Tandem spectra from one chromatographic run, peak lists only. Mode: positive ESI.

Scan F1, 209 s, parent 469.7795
133.0849;100, 89.0600;72, 177.1115;53, 461.2660;50, 166.0904;38, 188.1031;36, 232.1304;29, 461.7720;28, 450.2752;25, 210.1163;22, 458.7891;21, 144.0770;20, 243.1532;20, 221.1398;19, 134.0851;15, 254.1438;14, 265.1615;13, 255.1431;13, 467.1829;13, 90.0669;12, 218.1011;9, 233.1314;9, 80.0536;9, 321.1244;9, 459.2916;8, 402.4668;8, 450.7800;8, 441.6872;7, 271.1061;7, 439.2513;7, 131.0723;7, 199.1225;7

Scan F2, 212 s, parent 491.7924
89.0587;100, 133.0852;80, 483.2761;78, 144.0776;47, 177.1094;42, 483.7848;41, 232.1295;40, 210.1172;36, 254.1434;33, 166.0883;28, 188.1031;26, 480.8078;22, 134.0891;20, 102.0679;16, 484.2745;14, 90.0635;14, 87.0425;13, 276.1519;13, 298.1716;12, 472.2822;11, 481.3136;11, 243.1502;11, 189.1098;10, 123.0790;10, 80.0536;9, 199.1276;8, 221.1389;8, 104.9997;8, 265.1652;8, 299.1356;8, 489.8130;8, 458.7970;7, 175.0943;7

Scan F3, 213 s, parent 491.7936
193.0487;100, 89.0596;96, 483.2763;79, 133.0854;72, 475.2176;55, 144.0766;46, 188.1021;37, 480.8072;33, 210.1143;27, 221.1360;27, 483.7795;27, 232.1292;26, 177.1148;25, 276.1548;25, 87.0424;25, 472.2862;25, 194.0530;21, 149.0254;16, 199.1219;15, 475.1703;14, 124.0805;14, 254.1410;12, 219.1244;12, 489.3245;11, 472.7938;10, 90.0634;9, 123.0789;9, 121.0581;9, 391.1985;9, 251.0771;8, 117.0875;8, 419.2014;8

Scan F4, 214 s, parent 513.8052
133.0853;100, 505.2953;90, 89.0591;65, 505.7954;63, 513.8033;44, 177.1117;42, 254.1435;38, 188.1030;37, 210.1187;32, 232.1287;32, 502.8178;31, 221.1380;30, 276.1606;25, 144.0748;25, 243.1519;24, 503.3186;19, 494.3034;19, 506.3021;16, 511.8251;13, 166.0918;12, 298.1632;11, 503.8240;10, 265.1670;10, 494.8056;9, 320.1858;8, 199.1252;7, 178.1200;7, 233.0714;7, 208.1354;6, 155.0968;6, 134.0935;6, 483.2746;6, 506.7892;6, 504.3297;5

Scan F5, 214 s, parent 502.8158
133.0852;100, 89.0594;75, 177.1110;43, 501.2574;36, 221.1386;34, 155.0988;27, 166.0892;20, 144.0767;20, 188.1013;19, 243.1541;13, 134.0897;11, 254.1448;10, 265.1632;9, 494.2963;9, 232.1313;9, 210.1153;8, 283.1730;7, 199.1268;7, 131.0692;6, 102.0682;6, 199.1043;6, 230.1555;6, 111.0735;6, 175.0942;5, 124.0810;5, 103.0369;5, 243.1291;5, 295.6855;4, 353.2159;4, 239.1464;4, 276.1468;4, 113.0615;4, 300.1461;4, 501.1082;4

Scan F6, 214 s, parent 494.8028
133.0851;100, 89.0591;73, 177.1105;55, 193.0490;31, 155.0989;26, 221.1382;20, 102.0680;17, 199.1228;16, 265.1579;12, 475.2205;11, 111.0726;9, 243.1461;8, 178.1092;7, 80.0555;7, 87.0423;7, 232.1311;6, 134.0903;5, 166.0899;5, 146.0942;5, 193.0168;5, 90.0622;4, 149.0217;4, 492.2609;4, 492.2914;4, 455.2468;4, 285.1131;4, 113.0602;4, 194.0415;4, 200.1163;3, 238.0203;3, 299.1355;3, 327.2000;3, 83.0480;3, 276.1220;3, 479.7621;3, 241.0977;3

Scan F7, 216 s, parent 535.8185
133.0848;100, 89.0593;88, 527.3072;88, 535.8144;64, 527.8041;61, 177.1107;48, 221.1369;38, 524.8389;30, 232.1286;29, 210.1177;28, 525.3310;25, 193.0489;21, 166.0882;20, 254.1423;17, 265.1663;17, 188.0993;14, 533.8444;13, 533.3460;12, 178.1192;11, 528.3044;11, 534.2078;10, 134.0898;10, 175.0934;10, 483.2837;9, 155.0947;9, 529.3044;9, 534.2717;8, 207.0548;8, 209.1160;8, 299.1343;8, 337.1736;8, 277.0964;8, 397.2368;8

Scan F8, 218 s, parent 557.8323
557.8331;100, 549.3153;93, 89.0595;77, 133.0847;69, 546.8385;46, 177.1114;44, 232.1297;39, 549.8239;28, 188.1017;25, 550.3218;25, 221.1381;22, 144.0778;22, 547.3380;21, 166.0928;20, 210.1171;15, 254.1429;14, 555.3510;14, 276.1591;14, 555.8593;13, 230.1540;11, 243.1540;10, 320.1894;9, 298.1700;9, 550.8253;8, 555.2009;8, 265.1643;7, 547.8448;7, 87.0425;7, 80.0544;6, 155.0968;6, 503.3226;6

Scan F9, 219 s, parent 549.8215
89.0591;100, 133.0852;84, 177.1109;76, 221.1376;49, 188.1013;34, 166.0886;23, 232.1275;20, 155.0983;19, 199.1227;16, 547.3355;13, 87.0423;12, 254.1454;12, 102.0661;12, 546.8503;11, 210.1139;11, 265.1696;10, 327.2094;9, 175.0949;9, 219.1215;9, 239.1487;8, 243.1421;8, 151.0944;8, 287.1825;7, 547.8383;7, 265.1436;7, 131.0674;7, 223.1615;7, 377.2165;7, 546.7924;7, 447.7415;6, 144.0736;6, 134.0924;6

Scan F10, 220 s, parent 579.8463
193.0492;100, 133.0846;85, 579.8463;77, 571.3361;76, 563.2702;61, 89.0592;57, 177.1122;50, 571.8323;37, 149.0221;33, 568.8531;29, 577.8665;28, 572.3376;21, 221.1382;21, 188.1037;21, 569.3564;20, 254.1469;18, 210.1154;17, 569.8569;15, 144.0752;15, 232.1328;14, 577.3615;11, 194.0530;11, 325.1273;10, 276.1550;9, 560.3448;9, 131.0665;9, 237.0746;8, 122.0722;8, 281.1065;8, 564.2758;7, 166.0896;7, 298.1657;7, 546.8367;7

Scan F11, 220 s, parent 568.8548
89.0591;100, 567.3022;84, 133.0853;77, 177.1114;46, 166.0910;26, 221.1377;22, 232.1286;14, 144.0754;14, 188.1031;13, 243.1532;13, 124.0810;11, 210.1211;11, 265.1628;9, 276.1642;9, 80.0545;8, 568.8492;8, 199.1258;8, 90.0606;7, 134.0871;7, 353.2132;7, 87.0415;7, 299.1394;7, 254.1264;6, 551.3056;6, 210.0956;5, 282.1990;5, 557.8192;5, 230.1516;5

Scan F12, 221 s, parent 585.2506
585.2503;100, 582.3257;96, 582.8258;62, 583.3289;23, 193.0468;5, 299.1403;3, 582.2194;3, 124.0839;2, 365.1335;2, 224.1090;2, 89.0613;2, 527.1813;2, 581.3013;2, 133.0820;2, 243.1562;2, 281.1292;2, 285.1117;2, 559.2774;2, 189.0479;2, 582.1452;2, 559.7727;2, 180.0324;2, 189.1164;2, 419.2267;2, 441.1792;2, 565.2798;2, 203.1257;2, 301.1072;2, 497.3406;2, 501.2470;2, 538.0156;2, 583.0793;2, 228.1060;1, 255.1072;1, 316.1433;1, 524.5341;1

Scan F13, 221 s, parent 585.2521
585.2537;100, 582.3271;43, 582.8239;34, 583.3336;21, 89.0588;13, 133.0849;12, 177.1099;10, 155.1020;7, 582.2386;6, 124.0866;5, 199.0891;4, 131.0698;4, 168.1042;3, 569.2856;3, 193.0513;3, 404.1334;3, 481.2082;3, 565.2889;3, 554.7933;3, 239.1103;3, 260.1876;2, 516.2103;2, 541.2449;2, 582.7478;2, 299.1442;2, 419.2226;2, 484.1631;2, 221.1464;2, 252.1627;2, 279.1466;2, 442.2007;2, 299.1153;2, 576.8455;2, 103.0376;2, 107.0679;2, 378.2203;2

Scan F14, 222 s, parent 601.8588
601.8594;100, 133.0855;67, 89.0592;56, 177.1118;45, 593.3461;43, 593.8471;24, 599.3814;20, 221.1384;18, 591.3639;18, 590.8818;18, 144.0775;15, 299.1417;13, 166.0894;13, 594.3531;11, 599.2395;9, 188.1051;9, 599.8735;8, 124.0824;8, 276.1587;8, 283.1318;8, 254.1439;8, 131.0713;7, 582.3450;7, 232.1274;7, 598.7304;7, 210.1158;6, 87.0398;6, 199.1228;6, 584.8777;6, 255.1008;6, 134.0883;5, 310.1307;5, 594.8582;5

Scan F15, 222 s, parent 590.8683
133.0846;100, 89.0595;84, 589.3122;61, 177.1107;58, 243.1517;27, 232.1283;22, 221.1348;21, 210.1145;20, 199.1250;19, 265.1619;18, 144.0749;17, 134.0877;16, 353.2140;15, 131.0694;14, 283.1235;14, 582.3631;12, 254.1408;11, 166.0874;11, 102.0629;10, 188.1042;9, 124.0804;9, 590.8663;9, 276.1556;9, 298.1635;8, 299.1325;8, 91.0648;7, 301.1189;7, 582.8487;7, 587.8359;7, 107.0688;7, 441.2635;7, 175.0984;6, 253.1118;6, 397.2325;6, 135.0909;6, 87.0404;6

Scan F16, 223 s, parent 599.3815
133.0852;100, 599.3824;90, 593.3420;84, 89.0584;81, 177.1096;52, 591.3718;51, 590.8657;39, 593.8520;37, 232.1249;35, 134.0951;33, 221.1356;26, 144.0772;26, 122.0698;25, 166.0900;24, 146.0901;21, 591.8715;21, 597.2890;21, 597.2545;20, 199.0901;19, 582.3547;19, 590.8174;17, 582.8512;17, 178.1143;15, 594.8470;14, 351.1879;14, 594.3618;14, 255.1068;13, 299.1349;13, 115.0697;13, 250.1264;13, 253.1035;12, 509.2283;12, 91.0771;11, 266.1532;11, 569.3193;11

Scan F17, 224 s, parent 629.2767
629.2785;100, 626.3459;37, 626.8546;35, 627.3528;15, 194.0524;5, 627.2658;4, 463.2450;2, 133.0844;2, 598.9774;2, 165.0823;2, 618.2574;2, 549.8622;2, 419.3141;2, 337.1541;2, 609.3014;2, 230.1269;1, 325.1366;1, 347.1415;1, 626.7095;1, 622.7529;1, 573.6873;1, 107.0821;1, 539.5965;1, 124.0857;1, 227.0249;1, 232.1318;1, 299.1262;1, 439.7662;1, 535.0322;1, 195.0472;1, 297.1222;1, 323.0913;1, 622.2428;1, 562.5563;1, 99.0778;1, 240.1265;1

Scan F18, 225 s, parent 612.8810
89.0591;100, 133.0836;85, 611.3276;65, 177.1093;49, 221.1366;46, 254.1462;41, 210.1162;33, 612.8758;27, 199.1252;25, 232.1246;24, 87.0423;21, 295.6919;21, 276.1537;20, 175.0949;17, 605.3736;15, 309.1833;14, 299.1372;12, 188.1037;12, 609.8466;11, 331.1671;11, 146.0930;10, 265.1646;10, 353.2229;10, 115.0725;10, 124.0811;10, 365.1649;10, 526.2075;9, 117.0926;8, 599.2542;8, 122.0657;8, 285.1310;8, 298.1750;8, 560.3411;8, 347.1889;8, 437.1079;8, 283.1709;7

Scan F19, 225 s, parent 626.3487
623.0330;100, 626.3475;57, 624.0344;36, 193.0489;32, 623.8739;23, 624.3649;20, 89.0580;18, 133.0848;18, 624.3246;16, 541.0086;10, 177.1124;10, 623.3444;7, 615.3535;6, 287.9477;6, 607.2979;6, 615.8561;6, 478.9921;5, 149.0217;5, 622.0296;5, 144.0809;5, 528.3314;5, 616.3550;5, 188.1016;4, 247.9267;4, 622.9434;4, 392.9749;4, 117.0907;4, 245.9354;4, 608.3087;4, 254.1413;4, 134.0887;3, 331.9520;3, 155.1016;3, 352.9658;3, 221.1355;3, 624.2657;3

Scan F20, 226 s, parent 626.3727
623.0300;100, 133.0843;31, 624.0287;30, 193.0477;24, 89.0586;23, 177.1119;21, 623.8751;13, 624.3682;11, 221.1373;10, 199.1221;9, 624.3248;8, 607.2987;7, 289.9436;7, 254.1465;6, 541.0060;6, 124.0820;6, 615.3575;5, 87.0425;5, 243.1549;5, 624.8629;5, 245.9371;5, 246.9177;5, 331.9556;5, 265.1621;4, 619.8688;4, 539.9974;4, 478.9891;4, 155.0983;4, 194.0502;4, 615.8616;4, 623.3415;4, 393.9707;3, 134.0862;3, 247.9351;3, 274.9352;3, 107.0737;3

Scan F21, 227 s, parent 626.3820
623.0334;100, 624.0319;31, 133.0873;9, 89.0587;9, 177.1137;8, 541.0107;7, 622.0309;7, 247.9308;5, 221.1371;5, 394.9706;5, 243.1502;5, 245.9344;5, 265.1649;4, 134.0892;4, 624.3636;4, 289.9459;4, 155.0971;3, 456.9940;3, 246.9205;3, 87.0420;3, 309.1877;3, 393.9706;3, 477.0008;3, 624.3298;3, 329.9563;3, 199.1262;2, 455.9872;2, 607.3016;2, 183.9538;2, 290.9321;2, 175.0986;2, 269.9916;2, 478.9902;2, 124.0766;2, 298.1678;2, 415.9681;2

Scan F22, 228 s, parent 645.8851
89.0582;100, 177.1114;95, 133.0852;77, 645.8904;57, 643.9044;45, 221.1418;43, 265.1692;33, 643.4087;32, 634.8907;27, 637.3837;24, 243.1483;23, 199.1257;20, 644.0030;20, 117.0902;18, 131.0698;17, 134.0860;17, 90.0624;16, 212.1292;15, 178.1117;13, 249.1300;12, 135.0938;12, 144.0784;12, 122.0732;11, 87.0435;11, 155.0988;11, 175.0948;11, 635.3939;10, 219.1258;10, 638.8781;10, 186.1193;9, 188.0930;9, 142.0778;9, 161.1143;9, 266.1725;8, 451.1541;8, 643.2572;8

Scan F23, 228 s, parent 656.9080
133.0855;100, 89.0598;84, 656.9023;43, 276.1613;28, 655.3466;28, 177.1113;19, 210.1165;17, 239.1530;15, 653.8663;15, 243.1534;14, 188.1018;14, 265.1656;12, 309.1872;12, 232.1243;11, 252.1771;11, 254.1433;11, 655.2547;11, 221.1327;11, 317.6985;11, 565.2169;11, 179.1219;11, 648.8975;10, 393.3113;9, 405.7524;9, 653.3698;9, 654.3671;9, 319.1887;9, 103.0807;9, 239.1053;9, 384.2460;9, 441.2527;9, 501.2292;9, 653.7167;8, 87.0464;8, 170.1388;8, 229.2075;8

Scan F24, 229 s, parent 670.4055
133.0853;100, 89.0591;91, 667.9006;62, 177.1105;42, 668.3949;35, 199.1241;34, 193.0472;21, 668.3506;20, 124.0825;19, 265.1675;15, 221.1379;14, 147.0632;11, 659.8840;11, 188.1055;10, 155.1001;9, 117.0935;9, 144.0786;9, 287.1821;9, 567.2043;8, 310.1882;8, 651.3381;8, 660.3813;8, 134.0873;7, 407.2654;7, 664.2432;7, 664.8934;7, 662.5971;7, 287.2690;7, 419.7675;7, 149.0619;6, 237.0833;6, 270.0527;6, 464.2696;6, 135.0874;6, 375.0973;6

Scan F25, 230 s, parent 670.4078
133.0853;100, 177.1121;96, 89.0590;78, 221.1384;46, 667.8984;41, 199.1261;38, 668.3909;28, 659.8849;18, 243.1537;17, 155.0995;15, 102.0669;15, 667.3781;15, 87.0454;14, 265.1673;14, 668.3464;14, 659.3874;14, 193.0471;13, 131.0680;12, 80.0567;12, 276.1605;11, 309.1911;11, 272.1483;10, 663.8845;10, 161.1161;10, 188.1081;9, 668.8854;9, 604.3687;8, 664.3793;8, 327.1942;7, 124.0837;7, 175.1000;7, 147.0980;7, 610.3224;7, 648.7671;7, 229.1350;7, 626.3703;7

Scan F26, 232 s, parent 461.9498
89.0585;100, 133.0852;91, 177.1110;50, 124.0802;36, 221.1379;31, 155.0991;26, 199.1253;18, 80.0564;18, 102.0659;17, 87.0428;13, 239.1483;12, 146.0868;10, 122.0701;10, 288.1177;10, 166.1020;9, 265.1622;8, 313.1102;8, 134.0851;7, 299.1344;7, 99.0750;7, 283.1188;7, 178.1157;7, 450.6691;6, 249.0366;6, 161.1320;6, 166.9821;6, 144.0792;6, 207.0676;6, 242.1052;6, 415.2672;6, 366.1348;6, 114.9802;6, 418.2898;6, 443.0683;6, 188.1084;5, 191.7691;5

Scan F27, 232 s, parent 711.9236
711.9222;100, 89.0583;84, 133.0850;62, 709.4486;47, 177.1114;39, 221.1349;28, 193.0517;22, 700.9309;21, 703.4194;20, 557.2007;18, 276.1551;17, 692.9304;17, 166.0884;16, 701.4540;15, 130.1355;15, 299.1374;13, 400.7538;13, 397.2457;13, 356.1710;13, 281.1040;12, 451.2726;12, 670.9479;12, 710.2555;12, 339.7121;12, 678.9094;12, 703.9076;12, 709.9762;11, 265.1614;11, 505.1670;11, 593.2979;11, 709.9267;11, 110.0700;10, 353.2241;10, 498.1908;10, 626.8774;10, 629.6205;10

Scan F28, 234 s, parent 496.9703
89.0597;100, 133.0857;77, 177.1108;44, 221.1388;31, 144.0795;30, 155.0992;24, 80.0535;17, 476.2443;16, 87.0453;15, 168.1053;15, 166.0891;15, 210.1205;15, 232.1284;14, 124.0849;13, 460.2500;13, 235.7910;12, 243.1560;12, 335.2428;11, 102.0644;11, 188.1038;10, 199.1230;10, 225.7873;10, 461.2516;10, 303.1300;9, 265.1596;9, 320.1839;9, 300.1508;9, 134.0895;8, 489.2767;8, 209.1319;8, 491.2812;8, 309.1935;8, 484.0028;8, 494.2605;8, 477.2484;8, 352.2262;7

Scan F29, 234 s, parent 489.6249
177.1102;100, 133.0838;100, 89.0589;91, 124.0816;36, 221.1393;28, 102.0660;26, 80.0534;25, 146.0906;18, 155.1001;17, 168.1067;17, 131.0693;15, 199.1204;15, 188.1029;13, 134.0875;11, 191.7744;11, 117.0898;10, 175.0919;10, 265.1532;10, 299.1341;10, 111.0723;10, 166.0897;9, 371.2353;8, 318.2015;8, 450.1762;8, 210.1190;7, 232.1326;7, 247.1011;7, 283.1151;6, 190.1214;6, 320.1956;6, 269.1188;6, 155.0650;5, 178.1193;5, 195.0789;5, 240.1146;5, 255.0822;5

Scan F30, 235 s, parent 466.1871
466.1860;100, 299.1402;42, 122.0705;25, 225.1005;20, 239.1160;16, 123.0765;15, 255.1133;12, 124.0831;9, 283.1265;9, 300.1467;9, 285.1201;9, 284.1227;8, 427.1551;8, 428.1527;8, 205.0954;7, 271.1427;7, 429.1586;6, 253.1316;6, 226.1090;5, 457.1918;5, 167.0898;5, 175.0889;5, 282.1190;5, 301.1082;5, 326.1312;4, 221.1141;4, 223.1198;4, 298.1395;4, 430.2841;4, 399.1561;4, 174.0905;4, 325.1238;4, 327.1317;4, 139.0991;4, 243.1152;4, 254.1013;4

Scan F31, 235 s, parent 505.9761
133.0852;100, 89.0589;73, 177.1123;62, 102.0670;32, 221.1374;28, 80.0540;27, 124.0803;24, 155.0987;23, 199.1227;17, 166.0906;11, 87.0427;11, 131.0687;11, 146.0930;9, 90.0620;7, 175.1018;7, 276.1596;7, 504.2802;7, 144.0769;6, 117.0898;6, 232.1267;6, 243.1500;5, 265.1671;5, 315.2288;5, 195.1238;5, 102.0451;5, 239.1160;5, 119.0890;5, 123.0784;5, 261.1340;5, 371.2285;4, 283.1795;4, 333.2347;4, 478.0470;4, 177.0798;4, 489.2998;4, 195.1074;4

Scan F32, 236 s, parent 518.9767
462.2664;100, 463.2706;37, 480.2781;34, 337.2508;21, 126.0208;18, 498.2878;13, 481.2803;12, 227.1434;12, 338.2550;10, 319.2416;10, 199.1465;9, 133.0845;9, 464.2685;9, 209.1316;9, 227.1808;7, 89.0592;7, 208.0636;6, 482.2774;6, 499.2869;6, 213.1613;6, 171.1172;5, 177.1140;5, 320.2432;4, 211.1486;4, 159.1156;4, 145.1025;4, 185.1307;3, 221.1411;3, 157.1031;3, 225.1628;3, 465.2664;3, 173.1347;3, 183.1142;3, 102.0698;3, 214.1644;3, 201.1625;2

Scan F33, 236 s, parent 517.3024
462.2675;100, 480.2769;33, 463.2694;31, 337.2521;31, 126.0212;15, 498.2876;14, 227.1413;12, 208.0632;11, 319.2419;10, 481.2805;9, 89.0586;8, 464.2683;8, 133.0858;7, 338.2540;7, 209.1305;5, 227.1801;5, 213.1634;5, 185.1321;5, 199.1468;4, 183.1167;4, 499.2941;4, 157.1006;3, 482.2798;3, 177.1136;3, 159.1169;3, 225.1638;3, 171.1174;3, 147.1163;2, 145.0986;2, 169.0995;2, 131.0845;2, 211.1439;2, 187.1521;2, 241.1946;2, 209.0680;2, 197.1309;2

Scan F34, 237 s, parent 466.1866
466.1864;100, 299.1379;36, 122.0712;18, 427.1469;14, 225.1017;11, 124.0860;10, 254.1173;8, 300.1403;7, 205.0980;7, 238.1038;7, 271.1419;6, 326.1216;6, 255.1109;6, 429.1610;5, 457.1915;5, 221.1371;5, 211.0859;4, 242.1001;4, 211.1238;4, 283.1131;4, 265.1107;4, 301.1501;3, 284.1122;3, 226.1098;3, 273.1243;3, 285.1193;3, 463.2662;3, 91.0514;3, 240.1333;3, 428.1758;3, 167.0957;3, 282.1370;3, 160.0840;3, 282.1118;3, 209.1374;3, 428.1409;3

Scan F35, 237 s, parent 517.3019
462.2668;100, 480.2771;29, 337.2538;26, 463.2716;25, 498.2866;15, 126.0211;15, 227.1419;11, 319.2401;10, 208.0637;10, 464.2684;9, 481.2839;9, 213.1633;8, 133.0844;6, 338.2527;6, 209.1291;5, 199.1472;5, 185.1299;4, 177.1142;4, 499.2884;3, 145.1005;3, 157.1004;3, 227.1791;3, 295.2440;3, 159.1162;3, 482.2819;3, 173.1334;3, 211.1471;3, 171.1162;3, 320.2469;3, 201.1621;3, 131.0839;2, 295.2034;2, 281.1875;2, 89.0594;2, 248.0989;2, 352.1542;2

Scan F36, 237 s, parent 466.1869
466.1883;100, 299.1393;31, 122.0707;25, 427.1459;11, 225.1035;10, 123.0776;7, 457.1797;7, 327.1359;7, 124.0852;7, 221.1376;7, 271.1463;6, 283.1091;6, 239.1162;6, 300.1425;5, 281.1306;5, 428.1513;5, 211.1231;5, 326.1292;5, 253.1063;4, 255.1140;4, 210.1343;4, 205.0947;4, 265.1139;4, 457.6857;4, 238.1100;3, 110.0724;3, 301.1183;3, 427.2661;3, 227.1217;3, 254.1285;3, 286.1339;3, 428.2769;3, 298.1276;3, 381.1422;3, 226.1099;3, 352.2385;3

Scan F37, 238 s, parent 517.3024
462.2677;100, 480.2767;37, 463.2699;33, 337.2532;22, 498.2902;14, 126.0211;11, 481.2809;10, 464.2697;9, 208.0640;8, 227.1440;7, 319.2403;7, 199.1479;6, 213.1635;6, 499.2906;6, 338.2573;6, 209.1320;6, 133.0863;4, 227.1773;4, 159.1165;4, 89.0591;3, 482.2789;3, 211.1479;3, 185.1298;3, 157.1004;3, 241.1944;3, 295.2431;2, 352.1571;2, 80.0531;2, 229.1603;2, 225.1632;2, 175.1459;2, 177.1104;2, 500.2855;2, 201.1635;2, 119.0854;2, 145.1001;2

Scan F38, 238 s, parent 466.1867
466.1867;100, 299.1349;29, 122.0702;20, 123.0775;16, 124.0869;10, 428.1580;7, 283.1264;7, 300.1416;7, 210.1374;6, 144.0462;6, 427.1542;6, 255.1110;6, 209.1312;5, 427.2654;5, 225.1026;5, 271.1438;5, 239.1187;5, 198.1127;5, 457.1816;5, 411.1569;5, 253.1294;4, 205.0981;4, 221.1360;4, 285.1151;4, 317.1160;4, 326.1205;4, 227.0860;3, 253.1096;3, 242.1050;3, 463.2816;3, 399.1522;3, 272.1186;3, 110.0701;3, 352.2378;3, 187.0850;3, 211.1208;3

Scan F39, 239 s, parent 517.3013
462.2667;100, 480.2767;34, 463.2710;30, 337.2510;20, 498.2897;15, 481.2802;12, 126.0205;9, 464.2666;7, 338.2550;7, 319.2402;7, 227.1420;6, 208.0627;6, 499.2912;5, 209.1327;4, 199.1486;4, 213.1628;3, 185.1329;3, 500.2927;3, 145.0990;3, 227.1801;3, 159.1165;2, 119.0850;2, 133.0981;2, 211.1489;2, 482.2774;2, 183.1155;2, 295.2415;2, 320.2461;2, 243.1753;2, 157.1019;2, 352.1598;2, 255.2091;1, 177.1126;1, 201.1648;1, 223.1477;1, 170.1066;1

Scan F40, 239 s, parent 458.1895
458.1878;100, 299.1365;29, 122.0716;21, 427.1522;11, 440.6775;9, 283.1086;9, 123.0778;8, 255.1171;8, 284.1143;8, 314.0880;8, 300.1445;8, 301.1118;8, 197.0728;7, 223.0905;7, 239.1181;6, 252.0886;6, 149.0858;6, 326.1294;5, 270.1362;5, 271.1425;5, 198.1466;5, 211.0816;4, 199.1459;4, 124.0841;4, 133.0856;4, 337.2476;4, 329.0884;4, 149.0213;4, 227.1469;4, 242.0986;4, 257.1292;4, 123.1113;4, 327.1393;4, 237.1054;4, 241.0886;4, 265.1175;3

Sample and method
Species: Homo sapiens
MS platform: maXis impact HD
Method: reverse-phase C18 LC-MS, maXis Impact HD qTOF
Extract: 90% ethanol-water
Material: stool (fecal swab)
Data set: American Gut Phase 1 - Metabolomics
Tags: human, stool, fecal, metabolome
Repository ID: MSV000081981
